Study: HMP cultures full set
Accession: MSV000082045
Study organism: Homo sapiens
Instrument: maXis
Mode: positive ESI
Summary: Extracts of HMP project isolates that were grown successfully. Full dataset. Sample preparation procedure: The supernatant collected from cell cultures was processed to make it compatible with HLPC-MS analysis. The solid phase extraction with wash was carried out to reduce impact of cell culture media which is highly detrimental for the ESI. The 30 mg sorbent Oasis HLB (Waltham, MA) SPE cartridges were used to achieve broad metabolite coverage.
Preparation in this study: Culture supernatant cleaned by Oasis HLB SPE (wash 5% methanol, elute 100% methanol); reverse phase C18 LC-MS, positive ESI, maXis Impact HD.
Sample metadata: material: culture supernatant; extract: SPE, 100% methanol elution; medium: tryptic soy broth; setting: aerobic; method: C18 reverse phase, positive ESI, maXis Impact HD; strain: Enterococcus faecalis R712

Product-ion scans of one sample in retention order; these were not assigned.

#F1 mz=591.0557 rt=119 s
591.0518(100) | 588.0720(13) | 587.5606(9) | 517.5581(13) | 474.5545(9) | 474.0586(12) | 344.0411(13) | 332.0080(31) | 251.0449(17) | 244.9707(9) | 223.0619(29) | 217.0262(9) | 178.0566(28) | 147.9945(8) | 129.0445(18) | 110.0192(28) | 86.0539(9) | 84.0377(14)

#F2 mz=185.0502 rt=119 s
185.0488(100) | 172.9430(6) | 168.0271(5) | 157.0662(36) | 157.0070(6) | 150.9007(6) | 146.8905(6) | 142.9019(4) | 141.0435(4) | 134.8996(5) | 127.9998(6) | 114.0345(7) | 87.0617(7) | 86.0532(40) | 86.0188(7) | 85.0263(5) | 84.0031(8)

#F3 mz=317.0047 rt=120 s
286.0450(10) | 187.0275(17) | 173.0560(14) | 170.0118(9) | 159.0420(20) | 148.9967(10) | 147.9965(94) | 144.0157(8) | 143.0280(13) | 142.0227(100) | 129.9920(30) | 120.0245(18) | 116.0160(11) | 114.0384(8) | 110.0202(14) | 102.0063(39) | 86.0568(9) | 84.0016(33)

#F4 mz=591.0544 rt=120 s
591.0551(100) | 588.0624(8) | 517.5604(7) | 474.5608(6) | 474.0568(8) | 361.0506(6) | 333.0092(5) | 332.0102(39) | 251.0459(7) | 240.0347(7) | 223.0638(24) | 217.0281(10) | 179.0608(5) | 178.0576(13) | 129.0434(8) | 110.0198(23) | 86.0527(12) | 84.0379(5)

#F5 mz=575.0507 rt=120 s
575.0499(100) | 470.0501(7) | 428.0404(28) | 342.0434(7) | 331.0276(39) | 245.0266(41) | 226.0245(11) | 217.0374(22) | 216.0327(11) | 216.0093(10) | 213.0349(28) | 203.0159(7) | 198.0342(10) | 187.0272(10) | 129.9921(6) | 125.9984(8) | 120.0260(26) | 116.0157(12)

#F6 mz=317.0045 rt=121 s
286.0487(21) | 244.0653(9) | 187.0303(23) | 170.0056(18) | 159.0457(43) | 148.9994(16) | 147.9966(100) | 143.0257(21) | 142.0225(90) | 130.0274(13) | 129.9901(46) | 129.0436(14) | 125.0191(8) | 116.0161(15) | 114.0404(7) | 102.0075(42) | 86.0536(21) | 84.0011(44)

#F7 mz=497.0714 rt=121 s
497.0766(10) | 268.0527(6) | 240.0680(5) | 231.0202(10) | 230.0180(100) | 155.0131(21) | 127.0286(17) | 86.0539(8)

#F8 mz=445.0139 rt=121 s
429.0639(12) | 298.9982(13) | 258.9924(8) | 258.0041(32) | 245.0120(77) | 240.9905(22) | 229.0221(28) | 219.0413(54) | 213.0723(10) | 201.0370(23) | 173.0535(16) | 148.0118(8) | 147.0117(100) | 142.0239(12) | 129.9905(39) | 102.0059(68) | 86.0533(32) | 84.0020(28)

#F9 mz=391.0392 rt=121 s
391.0397(66) | 376.0394(43) | 294.0248(25) | 277.0053(30) | 245.0151(66) | 244.0279(42) | 226.0242(86) | 223.0625(32) | 217.0247(30) | 147.9962(69) | 129.9896(52) | 129.0423(46) | 120.0264(36) | 110.0192(87) | 102.0076(40) | 86.0538(75) | 84.0382(100) | 84.0021(46)

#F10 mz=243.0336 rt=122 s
243.0334(7) | 226.0319(4) | 225.0299(39) | 198.0468(5) | 197.0454(52) | 86.0534(100) | 84.0018(12)

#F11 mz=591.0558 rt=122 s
591.0558(100) | 589.0453(6) | 588.0673(5) | 517.5576(9) | 474.0590(8) | 361.0479(6) | 333.0129(6) | 332.0108(36) | 252.0508(5) | 251.0480(12) | 234.9946(5) | 223.0627(23) | 217.0243(7) | 178.0576(23) | 157.0264(6) | 129.0435(10) | 110.0203(32) | 86.0529(6)

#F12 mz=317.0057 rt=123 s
244.0640(5) | 187.0311(5) | 183.0618(5) | 173.0550(19) | 173.0160(7) | 170.0093(6) | 148.9998(10) | 147.9953(100) | 143.0207(6) | 142.0236(48) | 129.9912(33) | 129.0440(10) | 116.0172(8) | 110.0195(7) | 102.0064(28) | 86.0543(7) | 84.0359(6) | 84.0038(22)

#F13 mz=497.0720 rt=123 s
497.0707(13) | 268.0545(6) | 240.0720(4) | 231.0200(10) | 230.0183(100) | 155.0143(16) | 127.0293(18)

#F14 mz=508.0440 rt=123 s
508.0461(100) | 490.0426(2) | 437.0302(5) | 419.0337(11) | 403.0349(3) | 391.0512(7) | 375.0488(2) | 256.0268(3) | 227.0198(13) | 207.0268(3) | 185.0164(3) | 169.0243(5) | 141.0407(3) | 120.0254(4) | 111.0223(2) | 110.0194(42) | 86.0533(9) | 83.0188(2)

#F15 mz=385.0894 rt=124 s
385.0898(73) | 310.0861(13) | 287.0617(15) | 286.0590(100) | 211.0552(13) | 197.0454(37) | 189.0437(12) | 186.0449(6) | 183.0715(18) | 169.0598(21) | 141.0402(5) | 86.0534(19)

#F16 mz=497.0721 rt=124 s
497.0731(9) | 268.0543(4) | 240.0719(5) | 231.0209(11) | 230.0180(100) | 155.0135(17) | 127.0292(19)

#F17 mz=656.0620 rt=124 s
656.0611(100) | 524.0606(13) | 472.0482(7) | 411.0215(7) | 390.9890(5) | 324.0224(5) | 282.0278(6) | 244.0273(8) | 243.9943(6) | 227.0080(16) | 199.0250(9) | 185.0128(15) | 157.0286(26) | 147.0108(5) | 133.0012(12) | 129.9901(4) | 116.0195(5) | 86.0535(8)

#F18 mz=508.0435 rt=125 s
508.0452(100) | 437.0301(6) | 419.0357(10) | 403.0378(3) | 391.0490(5) | 385.0332(3) | 375.0527(3) | 256.0247(4) | 235.0105(2) | 227.0197(13) | 207.0268(6) | 169.0247(8) | 157.0287(2) | 141.0399(5) | 120.0269(10) | 110.0196(42) | 92.9983(3) | 86.0535(8)

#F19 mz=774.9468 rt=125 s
774.9464(100) | 678.0099(10) | 677.0109(33) | 657.9141(21) | 430.9856(10) | 417.0298(10) | 329.9776(11) | 281.9929(16) | 263.9894(19) | 260.9839(9) | 255.9881(8) | 254.0096(25) | 232.9989(13) | 229.0233(10) | 187.9952(12) | 171.0038(16) | 152.9992(12) | 104.0032(10)

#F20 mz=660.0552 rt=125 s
660.0554(100) | 657.0636(27) | 513.0607(10) | 490.0166(8) | 390.9884(14) | 373.9708(6) | 305.9953(11) | 278.0125(6) | 276.0072(8) | 258.9857(8) | 258.0034(8) | 243.9925(16) | 240.9833(9) | 171.0417(7) | 157.0284(10) | 147.0116(9) | 133.0014(20) | 86.0537(7)

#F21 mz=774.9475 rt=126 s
774.9474(100) | 678.0121(11) | 677.0096(36) | 657.9141(21) | 430.9867(13) | 417.0322(9) | 329.9778(9) | 281.9939(15) | 263.9897(13) | 260.9837(8) | 255.9880(9) | 254.0089(19) | 232.9998(12) | 229.0233(8) | 180.9846(8) | 171.0030(12) | 153.0005(8) | 104.0038(9)

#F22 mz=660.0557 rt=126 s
660.0562(100) | 657.0649(29) | 390.9884(15) | 305.9955(19) | 278.0110(13) | 276.0077(7) | 258.9874(8) | 258.0038(8) | 248.9962(9) | 244.0281(11) | 243.9918(15) | 240.9839(9) | 171.0396(9) | 157.0291(8) | 147.0118(7) | 133.0018(25) | 129.0441(8) | 86.0530(9)

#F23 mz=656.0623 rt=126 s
656.0623(100) | 569.0657(6) | 525.0639(5) | 524.0615(18) | 513.0598(6) | 472.0488(10) | 411.0243(10) | 390.9888(5) | 324.0221(6) | 282.0318(8) | 243.9917(10) | 227.0076(13) | 199.0253(10) | 185.0140(18) | 157.0291(32) | 147.0126(5) | 133.0015(18) | 86.0536(6)

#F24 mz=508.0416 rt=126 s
508.0416(100) | 437.0273(31) | 419.0307(8) | 403.0311(17) | 375.0486(8) | 344.0431(10) | 256.0230(16) | 238.0232(7) | 235.0086(9) | 207.0275(14) | 197.0460(7) | 185.0133(10) | 169.0242(20) | 157.0269(9) | 141.0404(24) | 120.0258(30) | 110.0205(33) | 86.0541(12)

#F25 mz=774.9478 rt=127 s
774.9481(100) | 678.0121(12) | 677.0102(36) | 657.9147(22) | 559.9758(9) | 430.9871(10) | 329.9807(10) | 281.9925(16) | 263.9893(12) | 260.9825(11) | 254.0106(19) | 232.9994(10) | 229.0243(10) | 187.9925(9) | 180.9834(8) | 171.0030(13) | 152.9980(12) | 104.0033(11)

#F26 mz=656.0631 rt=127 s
656.0625(100) | 569.0674(4) | 525.0605(5) | 524.0631(14) | 496.0771(4) | 472.0487(12) | 411.0227(9) | 326.0764(3) | 324.0245(6) | 282.0314(3) | 243.9922(3) | 227.0080(14) | 199.0250(8) | 195.0300(3) | 185.0134(16) | 157.0292(24) | 133.0021(3) | 86.0538(4)

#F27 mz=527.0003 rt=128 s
527.0002(50) | 430.0651(15) | 429.0641(70) | 427.9697(15) | 411.0607(13) | 395.9588(17) | 330.0332(16) | 312.0294(31) | 298.9795(28) | 266.0434(21) | 229.0235(46) | 201.0389(100) | 183.0345(35) | 155.0503(16) | 129.0451(19) | 102.0058(22) | 86.0534(58) | 84.0018(18)

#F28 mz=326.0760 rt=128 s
326.0756(12) | 229.0598(21) | 213.0724(24) | 212.0587(13) | 211.0572(82) | 185.0867(42) | 184.0758(9) | 183.0724(100) | 133.0018(6) | 116.0177(82) | 86.0536(31)

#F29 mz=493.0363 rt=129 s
482.9912(5) | 372.0022(8) | 371.0172(5) | 353.9982(6) | 336.9800(6) | 258.0033(9) | 243.0075(6) | 240.9834(6) | 239.9996(13) | 230.0626(12) | 229.0607(100) | 225.9904(6) | 183.0716(5) | 147.0122(6) | 129.0082(15) | 102.0064(11) | 101.0235(10) | 84.0022(28)

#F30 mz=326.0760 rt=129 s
326.0764(11) | 229.0598(22) | 213.0704(27) | 212.0605(9) | 211.0565(90) | 185.0872(43) | 184.0744(9) | 183.0726(100) | 157.0287(4) | 133.0016(6) | 116.0175(75) | 86.0540(29)

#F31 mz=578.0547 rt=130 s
578.0545(31) | 576.0547(42) | 575.0543(100) | 429.0440(13) | 428.0429(50) | 376.0395(50) | 349.9969(60) | 331.9942(20) | 331.0277(43) | 245.0282(53) | 229.0600(75) | 226.0263(14) | 217.0426(33) | 185.0148(21) | 147.9786(20) | 130.0283(14) | 120.0258(40) | 119.9935(40)

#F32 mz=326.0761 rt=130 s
326.0762(20) | 229.0606(21) | 213.0710(23) | 212.0609(10) | 211.0573(97) | 185.0874(36) | 184.0742(14) | 183.0718(100) | 116.0178(83) | 86.0533(20)

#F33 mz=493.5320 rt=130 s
372.0018(8) | 354.9800(5) | 336.9771(4) | 258.0009(9) | 243.9908(5) | 243.0086(5) | 239.9991(13) | 230.0639(14) | 230.0203(4) | 229.0603(100) | 212.0149(5) | 183.0701(5) | 147.0128(6) | 129.0083(15) | 102.0074(14) | 101.0233(10) | 86.0533(8) | 84.0024(27)

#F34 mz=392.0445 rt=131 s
386.0404(14) | 246.0147(10) | 245.0138(100) | 244.0300(19) | 217.0282(49) | 198.9890(10) | 186.0463(11) | 173.0181(19) | 167.0117(10) | 133.0018(10) | 129.9924(24) | 129.0448(33) | 120.0266(41) | 110.0216(14) | 102.0075(28) | 86.0536(72) | 84.0379(64) | 84.0026(18)

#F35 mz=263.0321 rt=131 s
263.0325(25) | 121.0314(9) | 120.0265(100) | 117.0195(4) | 116.0180(95) | 86.0542(4)

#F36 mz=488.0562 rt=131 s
488.0565(100) | 406.0692(11) | 342.0479(11) | 341.0451(68) | 321.0523(8) | 316.0560(21) | 245.0290(81) | 244.0300(85) | 229.0604(9) | 217.0432(63) | 216.0339(16) | 215.0508(9) | 211.0558(9) | 183.0734(12) | 147.0126(37) | 129.9911(9) | 120.0264(56) | 86.0542(15)

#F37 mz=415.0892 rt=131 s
415.0896(100) | 314.0820(33) | 300.0322(10) | 298.0570(23) | 231.0779(16) | 217.0655(17) | 215.0481(15) | 199.0265(40) | 186.9947(17) | 171.0409(31) | 169.0625(21) | 159.0088(16) | 129.0448(14) | 127.0306(10) | 102.0061(27) | 86.0539(96) | 84.0389(11) | 84.0022(17)

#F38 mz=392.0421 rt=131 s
277.0075(9) | 246.0157(13) | 245.0152(100) | 244.0282(14) | 227.0093(19) | 217.0338(27) | 199.0255(29) | 186.0462(11) | 147.9990(8) | 136.0141(10) | 129.9913(14) | 129.0457(26) | 120.0263(32) | 110.0202(19) | 102.0080(25) | 86.0534(46) | 85.0445(8) | 84.0380(41)

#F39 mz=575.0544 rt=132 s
575.0538(100) | 470.0483(6) | 429.0480(8) | 428.0432(41) | 357.0370(5) | 332.0264(6) | 331.0285(34) | 314.0089(5) | 246.0312(5) | 245.0288(34) | 226.0249(12) | 217.0429(24) | 216.9973(5) | 216.0093(7) | 213.0348(14) | 198.0392(5) | 120.0265(24) | 86.0544(7)

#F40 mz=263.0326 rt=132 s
263.0322(17) | 121.0297(7) | 120.0265(100) | 116.0178(89)

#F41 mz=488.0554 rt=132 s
488.0544(100) | 406.0724(6) | 342.0462(13) | 341.0446(65) | 316.0594(18) | 291.0517(6) | 246.0322(13) | 245.0292(83) | 244.0290(72) | 229.0604(10) | 217.0443(52) | 216.0331(8) | 211.0582(8) | 147.0119(15) | 129.9913(9) | 125.9987(6) | 120.0268(29) | 86.0536(19)

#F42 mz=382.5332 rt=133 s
342.0451(12) | 276.9729(9) | 258.9706(32) | 245.0686(12) | 245.0299(7) | 244.0662(100) | 226.0623(7) | 217.0440(19) | 213.0002(9) | 195.9792(36) | 194.9952(24) | 185.0143(16) | 167.0103(40) | 147.0482(17) | 129.0454(11) | 102.0069(16) | 84.0386(12) | 84.0028(12)

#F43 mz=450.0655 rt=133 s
450.0622(8) | 432.0615(29) | 414.0611(11) | 397.0585(8) | 396.0546(67) | 378.0515(49) | 367.0596(14) | 366.0564(100) | 288.0730(12) | 279.0218(8) | 261.0134(12) | 253.0164(25) | 251.0363(7) | 230.0453(46) | 212.0430(11) | 194.0374(9) | 164.0370(12) | 86.0531(23)

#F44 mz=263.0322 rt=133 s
263.0324(27) | 135.0327(7) | 121.0282(9) | 120.0261(100) | 116.0179(68) | 103.0073(6)

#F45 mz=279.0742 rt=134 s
256.0631(9) | 230.0555(27) | 212.0529(4) | 129.0451(34) | 117.0210(5) | 116.0177(100) | 86.0539(19) | 84.0390(19)

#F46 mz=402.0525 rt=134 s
393.0541(12) | 299.0904(12) | 281.0840(8) | 244.0297(58) | 231.0732(9) | 231.0076(8) | 226.0260(11) | 217.0291(100) | 209.0047(14) | 199.0256(20) | 175.0165(13) | 147.0131(18) | 136.0152(11) | 129.0455(46) | 110.0199(8) | 101.0580(8) | 86.0538(55) | 84.0391(43)

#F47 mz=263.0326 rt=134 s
263.0315(29) | 135.0322(12) | 121.0293(11) | 120.0265(100) | 116.0175(86)

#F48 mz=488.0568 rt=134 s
488.0555(100) | 486.0985(34) | 406.0694(10) | 387.0687(17) | 342.0469(16) | 341.0446(77) | 311.0690(8) | 246.0339(13) | 245.0287(88) | 244.0305(95) | 217.0435(59) | 183.0739(12) | 147.0125(24) | 129.9906(10) | 129.0447(8) | 125.9987(10) | 120.0259(56) | 86.0537(24)

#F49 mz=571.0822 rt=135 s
571.0820(4) | 342.0661(5) | 329.0500(8) | 243.0350(12) | 231.0217(10) | 230.0196(100) | 215.0506(16)

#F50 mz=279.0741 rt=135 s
256.0618(13) | 231.0562(4) | 230.0565(26) | 212.0505(6) | 210.0771(6) | 208.0722(8) | 181.0556(4) | 129.0450(56) | 117.0197(8) | 116.0178(100) | 86.0536(23) | 84.0390(41) | 84.0015(8)

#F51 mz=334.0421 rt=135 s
334.0421(30) | 264.0363(15) | 263.0332(100) | 187.0680(4) | 187.0321(5) | 169.0237(32) | 166.0181(6) | 141.0405(35) | 120.0267(7) | 86.0534(6)

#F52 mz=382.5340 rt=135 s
363.0346(100) | 315.0276(54) | 296.0426(29) | 266.0190(33) | 258.9710(32) | 244.0662(80) | 235.0235(23) | 217.0292(46) | 195.9788(42) | 194.9979(26) | 167.0109(51) | 155.0253(29) | 129.0456(29) | 110.0205(94) | 102.0063(35) | 101.0234(27) | 86.0546(43) | 84.0021(54)

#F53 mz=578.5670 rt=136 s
578.5665(100) | 576.0612(25) | 575.0537(19) | 428.0421(14) | 337.0172(11) | 331.0293(16) | 314.0448(22) | 245.0279(14) | 226.0265(24) | 218.0325(10) | 217.0299(92) | 209.0064(21) | 167.0101(13) | 139.0264(23) | 129.0455(12) | 120.0265(19) | 110.0205(9) | 86.0543(10)

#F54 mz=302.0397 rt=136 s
261.0176(36) | 245.0319(21) | 244.0293(73) | 233.0341(28) | 227.0101(49) | 215.0395(27) | 198.0482(11) | 197.0469(100) | 169.0615(30) | 147.0133(30) | 137.0119(11) | 136.0164(95) | 129.9919(80) | 126.0007(9) | 115.0336(8) | 101.0240(14) | 86.0543(15) | 84.0027(68)

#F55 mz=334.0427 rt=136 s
334.0421(28) | 264.0368(13) | 263.0324(100) | 169.0250(30) | 166.0153(7) | 141.0410(27) | 136.0130(5) | 129.9935(4) | 129.0443(6) | 120.0257(13) | 86.0536(21) | 84.0009(4)

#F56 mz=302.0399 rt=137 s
261.0178(30) | 245.0315(5) | 244.0314(52) | 233.0348(22) | 227.0089(30) | 215.0395(18) | 199.0508(6) | 198.0504(11) | 197.0467(100) | 169.0600(25) | 147.0134(30) | 137.0142(7) | 136.0156(73) | 130.9935(6) | 129.9920(63) | 115.0338(6) | 86.0535(14) | 84.0028(52)

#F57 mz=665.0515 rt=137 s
665.0522(100) | 464.0416(9) | 463.0347(37) | 436.0580(6) | 435.0497(19) | 366.0205(16) | 349.9961(13) | 347.0215(7) | 300.0349(6) | 272.0519(4) | 249.0583(4) | 229.0251(33) | 204.0540(12) | 204.0206(6) | 203.0189(62) | 159.0091(8) | 136.0162(40) | 86.0547(16)

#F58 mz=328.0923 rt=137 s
328.0925(26) | 230.0641(11) | 229.0616(100) | 197.0471(14) | 169.0624(9)

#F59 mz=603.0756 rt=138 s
603.0757(100) | 504.0438(7) | 408.0345(3) | 407.0284(8) | 360.0486(6) | 245.0308(7) | 244.0302(62) | 233.0337(5) | 217.0289(4) | 197.0479(11) | 169.0623(9) | 147.0125(14) | 136.0158(6) | 129.9926(4) | 86.0538(3)

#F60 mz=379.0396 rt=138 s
340.0530(20) | 327.0342(31) | 324.0259(12) | 282.0320(14) | 227.0107(46) | 216.9935(19) | 216.0086(10) | 199.0255(26) | 195.0314(16) | 185.0152(58) | 171.0041(15) | 158.0329(12) | 157.0302(100) | 129.9931(10) | 120.0115(55) | 102.0074(18) | 87.0125(29) | 86.0540(51)
